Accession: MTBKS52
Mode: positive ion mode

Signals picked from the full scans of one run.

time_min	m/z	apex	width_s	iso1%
0.85	120.068	6.3e1	4	-
0.89	197.009	8.6e1	2	-
0.94	115.041	3.1e1	5	-
0.95	448.165	5.7e1	4	-
0.97	844.156	2.8e1	3	-
1.02	368.000	1.8e1	4	-
1.02	184.079	1.6e1	5	-
1.05	205.953	2.7e1	4	-
1.07	531.098	1.7e1	3	-
1.07	113.968	1.5e1	4	-
1.07	147.079	5.5e1	4	-
1.08	383.904	4.2e0	3	-
1.09	101.029	2.2e1	5	-
1.09	128.947	1.1e1	3	-
1.10	489.228	5.1e0	3	-
1.12	277.027	3.3e1	6	-
1.13	265.016	9.8e0	4	-
1.15	161.084	8.1e0	5	-
1.15	523.984	6.1e0	4	-
1.16	131.049	1.3e1	6	-
1.16	232.005	7.1e0	5	-
1.17	113.962	1.7e1	4	-
1.17	319.987	1.5e1	6	-
1.20	141.959	6.5e1	11	-
1.20	147.075	5.1e1	7	-
1.21	143.042	1.0e1	5	-
1.21	101.018	6.6e0	4	-
1.21	331.973	6.1e0	5	-
1.22	154.966	6.1e0	5	-
1.23	111.027	2.5e1	8	-
1.25	247.066	3.3e1	5	-
1.26	133.062	1.4e1	4	-
1.27	139.023	1.8e1	3	-
1.29	184.973	5.8e0	5	-
1.30	217.129	7.1e1	2	-
1.30	148.087	2.2e1	3	-
1.31	189.950	5.1e0	5	-
1.32	209.055	2.2e1	4	-
1.33	193.922	9.8e0	6	-
1.36	227.021	8.5e1	4	-
